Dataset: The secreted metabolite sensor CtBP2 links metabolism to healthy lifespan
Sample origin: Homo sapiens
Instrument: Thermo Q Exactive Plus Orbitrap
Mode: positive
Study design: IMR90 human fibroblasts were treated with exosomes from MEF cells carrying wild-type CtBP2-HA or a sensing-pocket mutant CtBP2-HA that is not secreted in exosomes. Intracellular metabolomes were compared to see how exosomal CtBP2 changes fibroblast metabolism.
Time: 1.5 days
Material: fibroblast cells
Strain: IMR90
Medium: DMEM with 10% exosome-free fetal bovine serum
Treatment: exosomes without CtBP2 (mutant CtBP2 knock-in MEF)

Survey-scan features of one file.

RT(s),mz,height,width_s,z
545,459.617,6.2e4,6,2
545,218.138,1.3e4,10,-
546,371.112,1.9e4,7,2
546,61.040,1.2e4,13,-
546,306.747,8.9e4,5,3
546,406.181,2.3e4,11,-
547,69.113,4.0e4,11,-
547,198.065,2.7e4,4,2
547,371.604,2.3e4,5,2
547,377.202,1.5e4,4,1
547,111.011,1.3e4,11,-
548,375.186,1.2e4,5,1
548,134.044,8.5e4,2,-
548,239.069,1.9e4,4,-
548,132.102,1.8e4,12,-
549,610.232,1.3e4,4,2
549,119.016,1.5e4,4,-
549,157.086,1.2e4,13,-
550,116.034,4.2e4,2,-
550,136.042,1.6e4,4,-
550,372.611,1.5e4,4,2
551,134.025,1.7e4,2,-
551,74.024,1.0e5,2,1
551,558.208,1.9e4,4,2
551,122.096,1.7e4,58,-
552,158.117,2.9e4,7,-
552,248.069,1.6e4,3,-
552,622.047,1.5e4,4,-
553,405.208,1.0e5,4,1
553,135.041,8.9e4,4,-
553,667.086,2.9e4,5,1
553,338.180,1.6e4,4,-
553,393.160,1.5e4,5,-
553,424.171,1.4e4,4,-
553,233.969,1.3e4,3,-
553,70.028,1.2e4,4,-
553,130.611,3.5e4,4,-
553,137.615,3.4e4,3,-
553,450.269,3.1e4,4,1
553,454.038,1.4e4,3,-
554,365.111,1.4e4,5,-
554,427.094,9.6e4,5,1
555,191.102,3.2e4,4,1
555,215.049,1.8e4,4,-
555,90.055,1.5e4,39,-
555,407.176,2.3e4,5,1
556,278.080,1.8e4,4,-
557,447.141,6.7e4,5,2
557,320.090,1.8e4,5,-
557,113.059,1.4e4,11,-
558,405.197,1.9e4,5,1
558,376.171,1.2e4,5,1
559,167.013,3.2e4,24,-
560,454.181,7.8e4,4,1
560,430.229,1.3e4,5,1
561,181.987,3.4e4,22,-
561,659.984,3.0e4,14,-
561,141.091,1.4e4,5,-
561,118.086,1.4e5,6,-
561,130.050,3.0e4,18,-
562,150.058,1.0e5,34,1
562,101.060,1.3e4,40,-
562,218.138,1.4e4,20,-
562,141.091,1.3e4,3,-
562,113.059,1.2e4,4,-
563,118.086,1.4e5,20,-
564,215.127,1.7e4,39,-
564,69.113,4.2e4,19,-
565,362.155,1.5e4,5,1
565,168.979,4.8e4,16,-
565,330.336,1.5e4,16,-
565,419.628,1.2e4,3,2
566,423.172,2.6e4,4,1
566,435.208,3.9e4,5,1
567,141.091,1.4e4,4,-
567,468.164,2.5e4,4,2
567,239.073,2.2e4,5,2
567,111.011,1.4e4,22,-
567,377.129,1.2e4,6,-
568,132.065,9.6e4,2,-
568,320.090,1.5e4,13,-
569,77.023,1.6e4,25,-
569,201.112,1.5e4,23,-
569,222.170,1.2e4,23,-
570,271.564,2.8e4,4,2
570,437.187,2.3e4,4,1
570,157.086,1.2e4,21,-
570,243.074,1.3e4,4,-
571,347.217,1.9e4,4,1
571,87.080,4.0e4,31,-
571,263.123,3.6e4,4,1
572,753.085,6.6e4,5,1
572,86.060,3.8e4,4,-
572,449.224,3.7e4,5,1
572,313.106,3.2e4,4,1
572,450.182,2.2e4,4,1
572,291.097,2.9e4,5,2
572,249.155,1.4e4,21,-
572,556.137,1.4e4,4,1
573,279.570,2.2e4,4,2
